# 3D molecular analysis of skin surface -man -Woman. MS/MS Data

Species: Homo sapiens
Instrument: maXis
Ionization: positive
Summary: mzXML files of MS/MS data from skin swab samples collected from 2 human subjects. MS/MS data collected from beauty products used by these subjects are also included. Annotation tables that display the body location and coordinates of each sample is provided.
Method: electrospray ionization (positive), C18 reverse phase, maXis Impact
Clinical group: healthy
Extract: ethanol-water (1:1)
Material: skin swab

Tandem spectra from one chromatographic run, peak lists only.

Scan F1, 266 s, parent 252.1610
strong (>30%): 89.9312 107.0504 119.0689 185.1528 191.1451 202.1351 204.1179 222.1200 233.1491 235.2140

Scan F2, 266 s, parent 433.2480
strong (>30%): 136.8561 155.1091 169.0604 238.0983 249.1100 261.1113 319.1835 375.2086 417.1473 433.2518

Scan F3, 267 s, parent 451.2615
strong (>30%): 449.2490
medium (5-30%): 109.0634 237.0918 277.1399 291.1800 394.1200 407.1506 413.1971 416.2086 449.1963

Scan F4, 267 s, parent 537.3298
strong (>30%): 265.0839 521.9677 535.3196 537.3358
medium (5-30%): 151.0827 201.0498 214.1480 249.1036 319.1926 520.2548

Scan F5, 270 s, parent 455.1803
strong (>30%): 293.1938 296.1938 413.1563 453.2071 453.2814
medium (5-30%): 156.0697 197.0622 197.1209 276.1532 436.2761

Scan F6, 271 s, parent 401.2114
strong (>30%): 94.0447 181.0430 194.9225 200.1253 213.1153 227.1310 245.1360 251.1971 331.2140 383.2175

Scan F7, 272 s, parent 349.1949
strong (>30%): 349.1968
medium (5-30%): 129.0268 131.0445 199.0792 209.1187 221.8797 293.1635 294.2106 333.2056 347.1932

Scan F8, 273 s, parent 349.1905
strong (>30%): 130.1280 199.0456 199.1130 211.1384 237.0797 290.7082 313.1108 316.2319 333.2094 347.1509

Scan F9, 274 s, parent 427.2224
strong (>30%): 143.1125 157.1184 216.0981 227.1303 270.0815 275.1191 294.7229 310.1418 399.1859 407.9422

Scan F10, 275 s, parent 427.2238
strong (>30%): 427.2280
medium (5-30%): 127.0383 151.1073 205.1202 221.0239 261.1132 349.2383 388.0745 425.2122 425.2815

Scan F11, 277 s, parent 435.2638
strong (>30%): 105.0398 121.0689 149.1028 169.0863 209.0799 229.1005 321.9311 351.1192 394.6895 417.2552

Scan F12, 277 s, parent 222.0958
strong (>30%): 109.0614 126.0934 149.0299 151.1097 179.0561 198.9502 202.0927 206.0877 217.0971 220.1016

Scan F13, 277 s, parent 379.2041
strong (>30%): 145.0430 168.0965 213.1242 267.1589 327.0833 359.0628 377.2253
medium (5-30%): 241.0960 271.0278 363.2143

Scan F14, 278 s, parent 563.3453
strong (>30%): 127.0786 161.0572 171.1005 249.1508 335.0902 349.2009 505.2876 506.2858 561.3359 563.3514

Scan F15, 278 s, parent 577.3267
strong (>30%): 261.1126 390.4736 575.3229 577.3276
medium (5-30%): 137.0540 329.1814 361.2155 391.1779 437.2482 541.3614

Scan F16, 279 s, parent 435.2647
strong (>30%): 148.0522 167.1044 226.0916 235.0857 254.8188 260.2422 291.1868 296.1049 377.1695 433.2498

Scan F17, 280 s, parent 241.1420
strong (>30%): 125.1007 163.0741
medium (5-30%): 105.0360 121.0622 123.0412 146.1332 193.1176 200.0830 203.0756 215.1424

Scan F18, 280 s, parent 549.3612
strong (>30%): 171.0667 205.0944 296.1084 301.1644 352.6534 435.2211 445.1679 482.2688 547.3394 547.3569

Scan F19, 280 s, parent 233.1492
strong (>30%): 103.8498 135.1153 189.1060 202.7637 208.9403 213.1444 215.1074 224.0999 231.1111 233.1522

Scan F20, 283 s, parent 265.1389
strong (>30%): 129.0856 209.1187 265.1401
medium (5-30%): 105.0683 137.1310 141.8819 208.1384 217.1028 263.1159 263.1632

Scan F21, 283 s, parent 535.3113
strong (>30%): 105.0703 159.1207 167.1070 167.1507 252.1190 285.0652 363.2080 467.2942 532.2999 533.2994

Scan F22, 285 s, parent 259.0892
strong (>30%): 259.0927
medium (5-30%): 80.1113 86.0314 91.0558 109.0115 110.9233 113.0760 138.0414 178.9867 241.0772

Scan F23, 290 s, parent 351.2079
strong (>30%): 349.1933 351.2131
medium (5-30%): 133.1032 191.1424 204.7639 211.0863 243.2082 305.1219 308.1996 349.1550

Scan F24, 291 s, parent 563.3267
strong (>30%): 75.0767 137.0587 179.0827 338.1039 410.2289 465.2872 473.2896 561.1795 561.2963 561.3408

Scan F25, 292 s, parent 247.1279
strong (>30%): 77.0538 111.0786 135.0530 143.0008 143.1079 202.0051 230.1199

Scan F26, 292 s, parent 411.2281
strong (>30%): 321.1638 411.2333
medium (5-30%): 143.1055 227.1735 273.1027 275.2085 294.1596 323.1429 351.2162 377.2433

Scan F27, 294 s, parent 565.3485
strong (>30%): 193.9179 209.1130 266.1447 307.1453 309.1612 337.1025 353.1733 474.2037 507.2635 563.3517

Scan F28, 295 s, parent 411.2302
strong (>30%): 208.1526 225.1528 239.1311 247.1315 324.2561 332.6752 357.0323 391.2485 393.2668 409.2529

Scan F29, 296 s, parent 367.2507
strong (>30%): 365.1392 367.2546
medium (5-30%): 219.1279 244.1027 269.1433 277.2159 291.1968 311.1923 328.1528 349.3531

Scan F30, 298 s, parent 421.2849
strong (>30%): 419.1936 419.2466 421.2899
medium (5-30%): 127.8875 175.1016 203.1180 275.8820 326.1979 337.9232 419.2723
